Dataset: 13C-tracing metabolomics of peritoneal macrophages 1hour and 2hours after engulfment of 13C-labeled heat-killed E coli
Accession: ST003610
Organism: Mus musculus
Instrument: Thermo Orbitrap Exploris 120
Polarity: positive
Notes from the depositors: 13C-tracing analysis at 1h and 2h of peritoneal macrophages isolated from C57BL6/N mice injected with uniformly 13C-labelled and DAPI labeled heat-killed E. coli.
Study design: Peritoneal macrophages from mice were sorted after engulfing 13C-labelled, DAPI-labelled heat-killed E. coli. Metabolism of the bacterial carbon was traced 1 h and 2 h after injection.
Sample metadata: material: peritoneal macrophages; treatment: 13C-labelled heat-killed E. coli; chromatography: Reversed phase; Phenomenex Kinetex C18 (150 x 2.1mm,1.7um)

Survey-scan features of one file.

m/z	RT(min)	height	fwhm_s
99.056	2.43	1.7e6	3
113.071	2.43	1.8e6	3
85.076	2.45	4.6e6	4
126.103	2.45	1.2e6	3
87.092	2.45	1.1e6	3
111.020	2.48	2.7e6	2
111.020	2.51	2.9e6	2
85.076	2.53	3.3e6	1
83.061	2.53	2.8e6	1
124.087	2.53	2.1e6	1
113.071	2.53	1.5e6	1
99.056	2.53	1.3e6	1
111.020	2.56	3.2e6	6
809.589	2.56	1.3e6	32
85.076	2.58	3.9e6	1
99.056	2.58	1.2e6	2
124.087	2.60	2.0e6	2
85.076	2.61	5.0e6	1
113.071	2.61	1.7e6	2
83.061	2.62	3.5e6	2
153.139	2.64	1.4e6	83
496.340	2.65	2.7e6	7
401.303	2.66	1.3e6	3
379.321	2.66	1.2e6	3
102.128	2.66	1.8e6	18
85.076	2.68	3.4e6	2
83.061	2.68	3.0e6	2
124.087	2.68	3.0e6	3
113.071	2.68	1.7e6	3
99.055	2.68	1.6e6	2
808.586	2.69	2.7e6	33
343.286	2.69	3.1e6	44
102.128	2.69	1.9e6	18
111.020	2.74	4.1e6	7
110.020	2.74	1.6e6	2
703.575	2.74	8.5e6	41
426.394	2.74	1.1e6	6
768.554	2.74	5.7e6	21
403.318	2.74	3.1e6	2
381.336	2.74	2.6e6	2
398.363	2.74	1.4e6	3
343.787	2.74	1.3e6	47
85.076	2.76	3.4e6	4
124.087	2.76	2.4e6	3
83.061	2.76	2.8e6	4
99.056	2.76	1.4e6	3
113.071	2.76	1.3e6	3
110.020	2.79	1.8e6	9
111.020	2.82	4.1e6	2
538.398	2.82	3.5e6	13
256.263	2.82	1.3e6	2
184.986	2.82	1.3e6	79
83.061	2.83	2.4e6	3
537.395	2.84	1.1e7	13
532.440	2.84	2.3e6	11
515.413	2.84	1.4e6	11
81.045	2.84	3.1e6	40
124.087	2.84	2.8e6	4
99.055	2.84	1.6e6	2
113.071	2.84	1.6e6	4
111.020	2.85	4.0e6	2
85.076	2.87	3.6e6	3
128.118	2.88	1.3e6	3
126.103	2.88	1.3e6	3
97.076	2.88	1.2e6	5
431.350	2.95	1.3e6	5
111.020	2.96	3.8e6	4
85.076	3.00	3.1e6	4
102.128	3.01	1.6e6	4
83.061	3.04	3.3e6	2
124.087	3.04	2.7e6	3
99.056	3.04	1.4e6	5
126.103	3.04	1.3e6	1
128.118	3.04	1.3e6	2
87.092	3.04	1.2e6	1
421.368	3.06	1.3e6	3
443.350	3.07	2.1e6	3
111.020	3.07	2.9e6	1
111.020	3.11	2.9e6	2
102.128	3.15	1.8e6	20
445.365	3.20	4.0e6	3
423.383	3.20	2.8e6	3
440.410	3.20	2.6e6	3
99.056	3.22	1.4e6	3
409.184	3.22	1.2e6	2
111.020	3.24	2.8e6	2
111.020	3.28	2.8e6	10
369.352	3.29	3.3e6	10
536.166	3.36	6.1e6	6
85.076	3.36	3.5e6	7
124.087	3.36	2.8e6	9
99.056	3.36	1.5e6	5
128.118	3.36	1.2e6	7
110.071	3.40	1.2e6	7
126.103	3.40	1.2e6	7
99.056	3.48	1.6e6	5
126.103	3.48	1.3e6	2
128.118	3.48	1.2e6	2
111.020	3.49	2.6e6	6
69.045	3.51	2.5e6	21
102.128	3.51	1.8e6	11
473.397	3.53	1.2e6	8
111.020	3.59	2.5e6	3
85.076	3.61	3.5e6	3
111.020	3.63	2.7e6	1
124.087	3.63	2.8e6	3
99.056	3.63	1.7e6	3
102.128	3.65	2.3e6	6
130.159	3.66	3.1e6	80
226.951	3.67	2.3e6	2
391.284	3.67	1.4e6	2
413.266	3.68	1.8e6	2
680.481	3.69	2.4e6	4
685.436	3.69	2.1e6	6
663.454	3.69	1.6e6	5
393.298	3.70	1.3e7	2
371.316	3.70	1.8e6	2
708.512	3.70	1.7e6	3
130.159	3.70	8.0e6	3
102.128	3.70	6.7e6	3
144.982	3.70	5.5e6	4
69.045	3.70	4.9e6	3
226.951	3.70	4.5e6	3
88.112	3.70	3.7e6	2
74.096	3.70	2.3e6	3
90.977	3.70	2.1e6	4
158.964	3.70	1.5e6	4
153.139	3.71	2.9e6	4
150.128	3.71	2.5e6	22
122.097	3.71	1.4e6	5
216.923	3.71	1.2e6	3
85.076	3.71	3.8e6	3
124.087	3.71	2.7e6	1
113.071	3.71	1.3e6	5
774.541	3.71	1.1e6	5
752.559	3.72	3.1e6	5
725.557	3.72	2.8e6	3
703.575	3.72	6.4e6	4
223.988	3.72	5.8e6	1
112.018	3.72	4.5e6	1
100.510	3.73	3.3e6	1
110.020	3.73	3.0e6	1
244.181	3.73	1.2e6	1
111.020	3.74	1.8e8	1
99.512	3.74	3.1e7	1
207.017	3.74	1.2e7	1
132.531	3.74	1.0e7	1
141.983	3.74	7.2e6	1
343.286	3.74	3.9e6	4
143.959	3.74	3.4e6	3
188.979	3.74	2.3e6	3
73.532	3.74	1.6e6	2
151.035	3.74	1.5e6	2
145.954	3.74	1.3e6	3
94.546	3.74	1.1e6	2
184.986	3.74	4.1e7	3
94.045	3.74	9.9e6	2
112.520	3.74	6.9e6	3
140.996	3.74	4.0e6	3
82.537	3.74	3.5e6	2
226.012	3.74	2.7e6	2
184.002	3.74	2.6e6	3
401.761	3.74	1.6e6	2
101.509	3.74	1.2e6	4
332.916	3.74	1.2e6	2
133.033	3.74	1.2e6	3
228.008	3.74	1.1e6	2
130.533	3.74	2.7e6	1
161.970	3.74	1.2e6	3
111.020	3.75	1.9e8	2
98.512	3.75	4.3e7	1
99.512	3.75	3.3e7	3
131.534	3.75	2.7e7	3
90.507	3.75	2.3e7	3
111.522	3.75	1.7e7	3
109.023	3.75	5.9e6	1
111.519	3.75	5.3e6	3
400.764	3.75	4.7e6	3
112.518	3.75	3.2e6	4
114.017	3.75	2.8e6	2
100.014	3.75	1.5e6	3
289.889	3.75	1.4e6	3
91.009	3.75	1.2e6	3
195.993	3.75	1.1e6	1
110.020	3.75	9.9e7	1
89.507	3.75	4.6e7	1
139.988	3.75	1.7e7	3
207.018	3.75	1.4e7	2
186.981	3.75	1.4e7	2
100.510	3.75	1.3e7	2
91.505	3.75	8.9e6	2
165.991	3.75	4.9e6	3
156.991	3.75	4.3e6	2
167.013	3.75	3.4e6	2
125.986	3.75	3.2e6	2
115.964	3.75	3.2e6	2
132.035	3.75	3.1e6	3
98.014	3.75	2.0e6	2
330.916	3.75	1.6e6	2
181.988	3.75	1.5e6	2
